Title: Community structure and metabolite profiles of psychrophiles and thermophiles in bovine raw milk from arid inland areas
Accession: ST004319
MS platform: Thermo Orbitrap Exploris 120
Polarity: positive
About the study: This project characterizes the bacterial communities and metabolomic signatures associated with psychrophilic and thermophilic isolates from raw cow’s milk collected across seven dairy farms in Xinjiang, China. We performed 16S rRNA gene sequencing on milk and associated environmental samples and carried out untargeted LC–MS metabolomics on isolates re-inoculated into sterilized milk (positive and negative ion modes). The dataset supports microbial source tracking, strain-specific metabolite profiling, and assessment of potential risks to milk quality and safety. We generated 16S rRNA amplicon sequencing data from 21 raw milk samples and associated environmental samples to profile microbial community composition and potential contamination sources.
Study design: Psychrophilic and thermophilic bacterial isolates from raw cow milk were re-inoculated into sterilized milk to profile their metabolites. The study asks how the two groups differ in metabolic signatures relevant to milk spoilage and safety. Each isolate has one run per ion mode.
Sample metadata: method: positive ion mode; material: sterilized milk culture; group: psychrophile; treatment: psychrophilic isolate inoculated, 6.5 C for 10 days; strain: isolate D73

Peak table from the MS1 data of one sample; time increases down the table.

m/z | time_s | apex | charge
850.222 | 413 | 2.6e5 | -
764.521 | 413 | 2.5e5 | -
512.416 | 413 | 2.3e5 | -
780.973 | 413 | 2.2e5 | -
737.546 | 413 | 2.1e5 | -
628.501 | 413 | 1.8e5 | -
496.474 | 413 | 1.8e5 | -
299.062 | 413 | 1.7e5 | -
721.511 | 413 | 1.7e5 | -
600.469 | 413 | 1.7e5 | -
939.787 | 413 | 1.7e5 | -
548.363 | 413 | 1.6e5 | -
385.725 | 414 | 2.4e5 | -
334.311 | 414 | 2.1e5 | -
450.432 | 414 | 2.1e5 | -
135.081 | 414 | 1.9e5 | -
244.264 | 414 | 1.4e5 | -
559.518 | 414 | 1.1e5 | -
279.094 | 414 | 3.7e5 | -
561.112 | 414 | 3.4e5 | 1
521.119 | 414 | 3.2e5 | -
130.533 | 414 | 3.1e5 | -
759.573 | 414 | 2.9e5 | -
492.294 | 414 | 2.9e5 | -
810.559 | 414 | 2.6e5 | -
615.457 | 414 | 2.5e5 | -
780.772 | 414 | 2.5e5 | -
470.429 | 414 | 2.2e5 | -
347.252 | 414 | 2.2e5 | -
790.628 | 414 | 2.2e5 | -
123.965 | 414 | 2.1e5 | -
204.619 | 414 | 2.1e5 | -
109.101 | 414 | 1.9e5 | -
186.981 | 414 | 1.8e5 | -
456.823 | 414 | 1.7e5 | -
327.252 | 414 | 1.3e5 | -
602.523 | 414 | 1.3e5 | -
712.235 | 414 | 3.9e5 | -
410.473 | 414 | 3.3e5 | -
207.018 | 414 | 2.4e5 | -
